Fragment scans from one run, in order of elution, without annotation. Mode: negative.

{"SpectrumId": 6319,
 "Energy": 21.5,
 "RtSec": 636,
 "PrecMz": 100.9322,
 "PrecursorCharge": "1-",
 "peaks": [[100.932, 100.00], [100.925, 26.76], [99.924, 26.71], [100.898, 0.55]]}

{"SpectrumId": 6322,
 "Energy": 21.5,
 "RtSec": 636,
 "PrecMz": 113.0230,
 "peaks": [[68.994, 100.00]]}

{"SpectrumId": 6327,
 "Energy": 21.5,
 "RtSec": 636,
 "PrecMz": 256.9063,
 "peaks": [[198.864, 100.00]]}

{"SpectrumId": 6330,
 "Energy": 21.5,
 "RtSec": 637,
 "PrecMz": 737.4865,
 "peaks": [[278.221, 100.00], [279.224, 70.12], [277.217, 66.26], [737.487, 58.35], [280.226, 18.20], [476.268, 8.53], [217.000, 4.06], [373.944, 3.58], [52.977, 3.21], [99.112, 2.93]]}

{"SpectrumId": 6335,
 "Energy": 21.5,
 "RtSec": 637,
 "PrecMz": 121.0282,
 "peaks": [[121.028, 100.00], [94.028, 2.17], [119.024, 1.72]]}

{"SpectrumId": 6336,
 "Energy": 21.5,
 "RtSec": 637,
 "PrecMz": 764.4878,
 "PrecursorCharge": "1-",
 "peaks": [[764.487, 100.00], [279.233, 73.05], [277.217, 62.60], [70.990, 5.05], [84.946, 4.46], [502.258, 4.38], [415.226, 3.46], [70.995, 2.97], [413.208, 2.71], [504.272, 2.71], [718.509, 2.60], [168.006, 2.47], [279.202, 2.03]]}

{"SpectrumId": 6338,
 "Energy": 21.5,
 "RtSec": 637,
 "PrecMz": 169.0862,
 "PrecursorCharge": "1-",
 "peaks": [[125.096, 100.00], [169.086, 31.76], [125.059, 8.70], [71.049, 6.70], [66.019, 3.74]]}

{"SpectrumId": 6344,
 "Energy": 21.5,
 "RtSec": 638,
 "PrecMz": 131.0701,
 "peaks": [[113.925, 100.00], [99.924, 38.45], [87.044, 29.25], [131.070, 20.73], [85.064, 5.35], [93.919, 4.52], [53.915, 3.69]]}

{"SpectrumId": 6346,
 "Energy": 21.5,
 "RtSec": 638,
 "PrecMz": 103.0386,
 "peaks": [[57.033, 100.00], [100.925, 62.86], [103.039, 40.16], [59.049, 27.80]]}

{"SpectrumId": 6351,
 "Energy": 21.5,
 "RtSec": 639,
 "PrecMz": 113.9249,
 "peaks": [[113.925, 100.00], [68.994, 32.42], [69.998, 26.27], [97.930, 9.60], [103.942, 0.74], [74.910, 0.74]]}

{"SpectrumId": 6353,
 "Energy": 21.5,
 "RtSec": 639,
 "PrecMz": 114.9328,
 "peaks": [[114.933, 100.00], [99.924, 69.53], [68.994, 11.71], [97.930, 10.11]]}

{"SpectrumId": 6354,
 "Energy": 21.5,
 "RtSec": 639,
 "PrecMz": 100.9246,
 "peaks": [[100.925, 100.00], [68.952, 29.63]]}

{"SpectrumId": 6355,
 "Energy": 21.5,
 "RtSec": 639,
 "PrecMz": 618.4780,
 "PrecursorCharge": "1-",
 "peaks": [[618.477, 100.00], [313.206, 0.82], [318.282, 0.68], [149.177, 0.65], [560.699, 0.64]]}

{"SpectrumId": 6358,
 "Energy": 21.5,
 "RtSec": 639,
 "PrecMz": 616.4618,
 "peaks": [[616.462, 100.00], [350.238, 25.85], [187.097, 3.49], [423.066, 2.79], [335.185, 2.78]]}

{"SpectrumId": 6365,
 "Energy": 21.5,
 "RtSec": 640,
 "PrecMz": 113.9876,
 "peaks": [[68.994, 100.00], [69.998, 78.74], [97.930, 33.64], [113.988, 18.84]]}

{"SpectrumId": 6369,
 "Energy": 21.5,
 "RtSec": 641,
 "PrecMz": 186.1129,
 "peaks": [[186.113, 100.00], [125.096, 64.94], [158.892, 17.14], [142.897, 7.54], [121.884, 3.40], [99.924, 3.30], [73.920, 2.42]]}

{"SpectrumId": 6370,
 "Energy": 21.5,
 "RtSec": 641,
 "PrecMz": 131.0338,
 "peaks": [[113.925, 100.00], [99.924, 38.50], [87.044, 22.01], [131.034, 8.66], [85.064, 7.34], [98.938, 6.13], [59.012, 3.63]]}

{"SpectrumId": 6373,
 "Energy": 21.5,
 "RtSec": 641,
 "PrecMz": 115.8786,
 "peaks": [[99.924, 100.00], [70.671, 13.27]]}

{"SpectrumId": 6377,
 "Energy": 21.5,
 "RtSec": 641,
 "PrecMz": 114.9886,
 "peaks": [[99.924, 100.00], [68.994, 10.39], [97.930, 10.36]]}

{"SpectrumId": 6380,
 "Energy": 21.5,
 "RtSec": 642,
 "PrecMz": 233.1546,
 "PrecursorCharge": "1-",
 "peaks": [[233.154, 100.00], [83.049, 2.02], [188.942, 1.81], [112.112, 0.79]]}

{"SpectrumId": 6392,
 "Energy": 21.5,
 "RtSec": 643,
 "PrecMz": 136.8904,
 "peaks": [[136.891, 100.00], [93.033, 13.10], [109.029, 2.52], [129.165, 2.34], [83.869, 2.08]]}

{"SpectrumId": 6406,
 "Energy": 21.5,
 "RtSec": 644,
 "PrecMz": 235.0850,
 "peaks": [[69.885, 100.00], [145.016, 97.12], [69.881, 45.19], [146.958, 38.72], [90.932, 30.22], [173.010, 25.76], [102.932, 17.21], [178.040, 14.53], [203.010, 13.29]]}

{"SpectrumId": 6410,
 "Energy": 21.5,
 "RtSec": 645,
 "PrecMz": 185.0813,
 "peaks": [[141.091, 100.00], [156.894, 95.12], [185.081, 75.59], [140.899, 61.43], [125.096, 19.89], [123.080, 15.75], [161.113, 9.08], [55.076, 8.31]]}

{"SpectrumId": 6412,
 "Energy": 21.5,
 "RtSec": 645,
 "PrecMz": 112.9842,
 "peaks": [[68.994, 100.00], [112.984, 9.11]]}

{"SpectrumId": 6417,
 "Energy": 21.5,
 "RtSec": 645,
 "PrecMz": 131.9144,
 "peaks": [[115.919, 100.00], [99.924, 6.59], [100.932, 5.84]]}

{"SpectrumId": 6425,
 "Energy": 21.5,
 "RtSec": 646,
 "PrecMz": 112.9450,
 "peaks": [[68.994, 100.00]]}

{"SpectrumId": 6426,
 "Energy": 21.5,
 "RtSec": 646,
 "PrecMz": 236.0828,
 "peaks": [[178.040, 100.00], [176.024, 67.38], [174.009, 31.98], [91.930, 27.78], [103.919, 22.60], [236.085, 17.26], [112.984, 10.30], [149.175, 7.63]]}

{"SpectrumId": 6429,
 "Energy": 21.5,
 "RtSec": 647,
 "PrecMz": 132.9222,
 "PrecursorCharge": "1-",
 "peaks": [[115.919, 100.00], [132.922, 20.86], [100.932, 9.25], [116.920, 4.40]]}

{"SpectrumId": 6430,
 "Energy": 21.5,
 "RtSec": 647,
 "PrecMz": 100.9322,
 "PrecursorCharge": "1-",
 "peaks": [[100.932, 100.00], [100.925, 27.03], [99.924, 26.17], [100.963, 0.67], [100.898, 0.60]]}

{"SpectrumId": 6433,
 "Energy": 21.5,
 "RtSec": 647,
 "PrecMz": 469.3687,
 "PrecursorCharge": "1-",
 "peaks": [[469.369, 100.00], [112.984, 0.85], [382.708, 0.80], [129.137, 0.57]]}

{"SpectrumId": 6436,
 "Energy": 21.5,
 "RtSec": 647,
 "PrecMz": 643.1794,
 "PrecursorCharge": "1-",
 "peaks": [[158.974, 100.00], [115.919, 41.06], [100.932, 16.83], [303.052, 9.90], [597.348, 4.84], [99.924, 4.48], [628.390, 4.23], [289.116, 3.94], [217.986, 3.85], [151.002, 3.58]]}

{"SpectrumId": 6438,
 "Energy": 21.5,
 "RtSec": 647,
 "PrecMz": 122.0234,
 "peaks": [[122.023, 100.00], [94.028, 43.68], [55.037, 6.44], [64.917, 6.38], [90.896, 6.06]]}

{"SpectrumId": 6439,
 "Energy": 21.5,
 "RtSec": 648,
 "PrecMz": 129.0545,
 "peaks": [[99.924, 100.00], [85.028, 66.36], [101.023, 36.06], [129.054, 30.30], [84.937, 26.56], [97.930, 23.16], [105.982, 20.78]]}

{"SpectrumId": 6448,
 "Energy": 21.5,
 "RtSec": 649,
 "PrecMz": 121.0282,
 "peaks": [[121.028, 100.00], [94.028, 3.08], [62.068, 1.52]]}

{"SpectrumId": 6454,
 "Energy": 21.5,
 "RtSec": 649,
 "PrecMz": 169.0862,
 "peaks": [[125.096, 100.00], [169.086, 43.29], [125.060, 10.41], [71.049, 9.34], [97.064, 6.93], [111.043, 5.15], [82.091, 4.43]]}

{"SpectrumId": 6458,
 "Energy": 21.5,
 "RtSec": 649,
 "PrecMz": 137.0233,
 "peaks": [[137.023, 100.00], [93.033, 86.82], [108.020, 18.51]]}

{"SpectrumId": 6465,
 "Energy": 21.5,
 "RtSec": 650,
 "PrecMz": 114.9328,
 "peaks": [[114.933, 100.00], [99.924, 77.05], [97.930, 13.60], [68.994, 11.91]]}

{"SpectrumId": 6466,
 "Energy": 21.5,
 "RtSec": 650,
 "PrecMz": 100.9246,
 "peaks": [[100.925, 100.00], [68.951, 28.34]]}

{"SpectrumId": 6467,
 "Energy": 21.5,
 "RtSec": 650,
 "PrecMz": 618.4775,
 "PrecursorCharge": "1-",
 "peaks": [[618.477, 100.00], [68.721, 5.61], [97.265, 1.07]]}

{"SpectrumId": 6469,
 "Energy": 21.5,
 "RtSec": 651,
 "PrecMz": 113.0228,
 "peaks": [[68.994, 100.00]]}

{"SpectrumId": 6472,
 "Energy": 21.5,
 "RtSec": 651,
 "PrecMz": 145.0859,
 "peaks": [[115.919, 100.00], [100.932, 80.08], [116.919, 11.66], [99.924, 7.39], [101.933, 6.86], [116.927, 4.42], [83.049, 3.67], [101.059, 2.11]]}

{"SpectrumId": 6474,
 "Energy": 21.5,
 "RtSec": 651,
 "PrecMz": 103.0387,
 "peaks": [[57.033, 100.00], [100.925, 62.15], [103.039, 35.09], [59.049, 25.37], [99.924, 22.54]]}

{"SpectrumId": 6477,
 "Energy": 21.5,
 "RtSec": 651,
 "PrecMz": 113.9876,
 "peaks": [[68.994, 100.00], [69.998, 83.55], [97.930, 34.30], [113.988, 17.41], [59.049, 2.49]]}

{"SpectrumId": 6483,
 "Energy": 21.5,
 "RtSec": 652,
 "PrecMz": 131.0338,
 "peaks": [[113.925, 100.00], [99.924, 36.18], [87.044, 20.74], [131.034, 12.05], [85.064, 8.58], [98.938, 3.95]]}

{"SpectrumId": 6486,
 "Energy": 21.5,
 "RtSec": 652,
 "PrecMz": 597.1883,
 "peaks": [[285.040, 100.00], [158.974, 77.05], [303.051, 75.83], [151.003, 35.38], [115.919, 34.79], [125.023, 15.33], [178.997, 13.23], [100.932, 12.30], [112.984, 11.70], [319.090, 4.80], [275.055, 4.58], [139.124, 4.24], [471.307, 4.14], [154.097, 4.09], [194.004, 3.97]]}

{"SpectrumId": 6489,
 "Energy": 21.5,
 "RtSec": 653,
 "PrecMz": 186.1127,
 "peaks": [[186.113, 100.00], [125.096, 63.82], [158.892, 23.14], [142.897, 8.44], [99.924, 4.50], [139.888, 3.46]]}

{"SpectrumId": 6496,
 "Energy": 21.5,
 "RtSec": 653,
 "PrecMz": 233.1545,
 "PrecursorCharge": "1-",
 "peaks": [[233.154, 100.00], [83.049, 1.28], [188.941, 1.22], [70.063, 0.70]]}

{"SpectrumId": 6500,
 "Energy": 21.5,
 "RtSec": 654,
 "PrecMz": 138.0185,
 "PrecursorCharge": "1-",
 "peaks": [[138.018, 100.00], [108.020, 9.50], [96.903, 2.90], [53.954, 2.87], [64.910, 2.85], [73.011, 2.61], [56.898, 2.42]]}

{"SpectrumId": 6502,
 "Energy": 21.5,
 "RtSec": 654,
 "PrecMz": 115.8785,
 "peaks": [[99.924, 100.00], [69.406, 32.55], [115.879, 5.07]]}

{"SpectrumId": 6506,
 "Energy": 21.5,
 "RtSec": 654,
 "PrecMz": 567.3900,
 "peaks": [[567.389, 100.00], [447.348, 33.76], [179.225, 4.21], [251.729, 4.07]]}

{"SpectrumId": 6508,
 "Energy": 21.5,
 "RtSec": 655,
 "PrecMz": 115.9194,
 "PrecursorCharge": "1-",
 "peaks": [[115.919, 100.00], [99.924, 11.76], [70.537, 1.79]]}

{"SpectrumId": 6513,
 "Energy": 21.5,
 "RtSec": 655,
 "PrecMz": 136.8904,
 "peaks": [[136.891, 100.00], [93.033, 18.21], [56.945, 2.07]]}

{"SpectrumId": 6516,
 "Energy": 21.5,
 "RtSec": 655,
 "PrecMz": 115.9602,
 "peaks": [[99.924, 100.00]]}

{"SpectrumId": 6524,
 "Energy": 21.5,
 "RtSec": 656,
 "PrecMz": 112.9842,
 "peaks": [[68.994, 100.00], [112.984, 9.37]]}

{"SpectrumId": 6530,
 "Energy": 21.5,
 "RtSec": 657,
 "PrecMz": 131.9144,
 "peaks": [[115.919, 100.00], [99.924, 7.29], [100.932, 6.55]]}

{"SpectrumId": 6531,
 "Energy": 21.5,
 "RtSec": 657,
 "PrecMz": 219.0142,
 "peaks": [[186.887, 100.00], [187.888, 71.02], [158.892, 51.93], [129.018, 51.55], [157.884, 49.49], [159.893, 47.28], [99.007, 33.38], [143.898, 29.26], [142.897, 22.35], [201.849, 18.58], [57.033, 18.54], [173.008, 18.12], [85.028, 15.60], [111.008, 15.55], [203.042, 11.51], [188.222, 10.63]]}

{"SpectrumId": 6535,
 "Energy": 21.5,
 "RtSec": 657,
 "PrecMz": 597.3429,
 "peaks": [[285.041, 100.00], [303.051, 89.94], [158.974, 77.69], [151.003, 35.52], [115.919, 33.06], [178.998, 17.18], [100.932, 15.38], [597.343, 14.23], [125.023, 11.37], [112.984, 9.90], [275.057, 8.25], [177.019, 6.34], [579.331, 5.75], [307.283, 4.06], [263.182, 3.77]]}

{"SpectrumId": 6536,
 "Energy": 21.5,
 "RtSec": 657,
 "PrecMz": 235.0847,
 "peaks": [[69.884, 100.00], [145.016, 50.63], [90.932, 29.37], [102.932, 16.42], [146.959, 16.36], [178.040, 10.96], [106.927, 10.28], [99.089, 9.33], [173.010, 8.94], [128.029, 8.49], [223.171, 7.92]]}

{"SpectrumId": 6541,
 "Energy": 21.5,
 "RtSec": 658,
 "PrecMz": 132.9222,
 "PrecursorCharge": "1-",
 "peaks": [[115.919, 100.00], [132.922, 17.82], [100.932, 8.70], [116.920, 4.53]]}

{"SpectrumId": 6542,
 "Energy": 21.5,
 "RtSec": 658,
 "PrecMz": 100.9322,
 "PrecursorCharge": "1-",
 "peaks": [[100.932, 100.00], [83.929, 0.72]]}

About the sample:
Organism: Solanum lycopersicum
Instrument: Thermo Q Exactive Plus Orbitrap
Material: roots
Extract: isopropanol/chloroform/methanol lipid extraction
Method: C30 reversed phase, negative mode
Treatment: hypoxia (48 h waterlogging)
Strain: Moneymaker
This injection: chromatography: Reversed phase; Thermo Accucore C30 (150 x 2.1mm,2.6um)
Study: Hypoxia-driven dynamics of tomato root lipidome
